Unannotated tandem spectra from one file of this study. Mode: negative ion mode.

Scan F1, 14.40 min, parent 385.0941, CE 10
Vs, >60%: [172.9909, 385.0933]
W, <5%: [112.9852, 173.9945, 248.9597, 367.0832]

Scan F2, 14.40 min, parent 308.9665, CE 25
Vs, >60%: [172.9912]
M, 5-25%: [214.9793]
W, <5%: [93.0344, 173.9948]

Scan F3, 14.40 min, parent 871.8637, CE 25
Vs, >60%: [283.1413, 397.1840]
S, 25-60%: [380.1574]
M, 5-25%: [102.9571, 112.9859, 154.0624, 172.9916, 284.1447, 398.1881, 490.2173, 494.2002, 862.8560, 863.3569, 871.8611]
W, <5%: [184.0727, 211.0360, 211.0837, 228.0628, 265.1305, 381.1606, 609.2257, 663.7610]

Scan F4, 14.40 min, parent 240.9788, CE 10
Vs, >60%: [172.9909]
M, 5-25%: [173.9946]

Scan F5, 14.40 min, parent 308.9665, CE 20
Vs, >60%: [172.9911]
S, 25-60%: [214.9793]
W, <5%: [173.9947]

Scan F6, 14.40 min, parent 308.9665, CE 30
Vs, >60%: [172.9912]
M, 5-25%: [93.0345]
W, <5%: [173.9948, 214.9793]

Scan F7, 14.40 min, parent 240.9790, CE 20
Vs, >60%: [172.9911]
M, 5-25%: [173.9948]
W, <5%: [93.0344]

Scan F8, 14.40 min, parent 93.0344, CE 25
Vs, >60%: [93.0343]
W, <5%: [65.0394]

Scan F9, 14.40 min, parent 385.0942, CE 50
Vs, >60%: [93.0343, 172.9911]
M, 5-25%: [79.9571]
W, <5%: [94.0375, 173.9948]

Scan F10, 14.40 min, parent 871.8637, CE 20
Vs, >60%: [871.8614]
S, 25-60%: [112.9857, 380.1570, 397.1839, 863.3564]
M, 5-25%: [92.9277, 94.9248, 102.9570, 104.9536, 172.9912, 174.9552, 283.1410, 381.1603, 609.2253, 862.8553, 863.8546]
W, <5%: [89.0247, 154.0623, 171.9468, 180.9728, 398.1870, 864.3587]

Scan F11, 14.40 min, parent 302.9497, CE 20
Vs, >60%: [172.9912]
M, 5-25%: [222.9923]
W, <5%: [173.9948, 256.9437]

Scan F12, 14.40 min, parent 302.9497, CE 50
Vs, >60%: [93.0346]
M, 5-25%: [79.9574, 172.9913, 194.9974]
W, <5%: [94.0379]

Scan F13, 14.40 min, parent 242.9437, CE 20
Vs, >60%: [174.9561]
S, 25-60%: [146.9612]
W, <5%: [175.9595]

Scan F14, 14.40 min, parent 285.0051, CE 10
Vs, >60%: [172.9908]
M, 5-25%: [285.0045]
W, <5%: [173.9945, 239.9025, 257.9131]

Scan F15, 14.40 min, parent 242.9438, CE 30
Vs, >60%: [146.9612]
S, 25-60%: [174.9561]
M, 5-25%: [118.9664]
W, <5%: [147.9644]

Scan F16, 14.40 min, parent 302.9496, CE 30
Vs, >60%: [172.9913]
M, 5-25%: [93.0346, 194.9974, 222.9923]
W, <5%: [79.9573, 173.9948]

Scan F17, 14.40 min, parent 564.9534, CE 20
Vs, >60%: [172.9913, 368.9717]
M, 5-25%: [369.9749]
W, <5%: [173.9946, 231.9672]

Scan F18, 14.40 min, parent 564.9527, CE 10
Vs, >60%: [368.9711]
M, 5-25%: [172.9906, 369.9741]
W, <5%: [564.9515]

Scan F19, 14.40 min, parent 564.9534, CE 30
Vs, >60%: [172.9914]
M, 5-25%: [368.9718]
W, <5%: [173.9951]

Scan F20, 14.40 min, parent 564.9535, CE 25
Vs, >60%: [172.9914]
S, 25-60%: [368.9719]
W, <5%: [173.9950, 369.9743]

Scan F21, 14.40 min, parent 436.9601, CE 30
Vs, >60%: [172.9913]
M, 5-25%: [173.9949]
W, <5%: [145.9307, 164.9273, 174.9560]

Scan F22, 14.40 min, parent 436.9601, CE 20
Vs, >60%: [172.9912]
S, 25-60%: [368.9716]
M, 5-25%: [173.9948, 233.9466, 369.9747]
W, <5%: [145.9305, 164.9271, 231.9672, 232.9144, 232.9465, 276.9720, 341.8656]

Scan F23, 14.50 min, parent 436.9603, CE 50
Vs, >60%: [172.9913]
S, 25-60%: [93.0346]
M, 5-25%: [79.9574, 173.9949]
W, <5%: [94.0379, 101.9409, 145.9305, 146.9609, 164.9270, 251.8704, 276.9721]

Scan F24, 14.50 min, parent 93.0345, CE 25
Vs, >60%: [93.0343]
W, <5%: [65.0396]

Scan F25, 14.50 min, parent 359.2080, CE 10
Vs, >60%: [359.2071]
M, 5-25%: [291.8832]
W, <5%: [172.9907, 247.8931, 312.8940]

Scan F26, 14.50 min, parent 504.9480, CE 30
Vs, >60%: [172.9918]
M, 5-25%: [173.9952]
W, <5%: [164.9273, 174.9559, 231.9672, 368.9716]

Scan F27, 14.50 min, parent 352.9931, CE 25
Vs, >60%: [172.9914]
M, 5-25%: [173.9951, 222.9925]
W, <5%: [146.9388, 148.9569, 194.9969, 218.8682, 239.9024, 271.0283, 272.0321]

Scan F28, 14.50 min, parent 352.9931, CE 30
Vs, >60%: [172.9914]
M, 5-25%: [93.0349, 173.9951, 194.9976, 222.9925]
W, <5%: [102.9487, 146.9385, 148.9568, 174.9869, 272.0317]

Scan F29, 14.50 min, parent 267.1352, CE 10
Vs, >60%: [267.1348]
M, 5-25%: [145.0613, 221.8420]
W, <5%: [92.9275, 116.9277, 126.9041, 127.0504, 137.8983, 150.8861, 172.9763, 190.9868, 198.8857, 198.9238, 198.9356, 199.0216, 200.9484, 208.8449, 220.8449, 220.9766, 231.9673, 249.1241]

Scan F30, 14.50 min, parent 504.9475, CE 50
Vs, >60%: [172.9918]
M, 5-25%: [93.0352, 173.9953]
W, <5%: [79.9580, 101.9411, 145.9307, 146.9611, 164.9274, 174.9561, 228.9488]

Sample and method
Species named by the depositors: Homo sapiens
Title: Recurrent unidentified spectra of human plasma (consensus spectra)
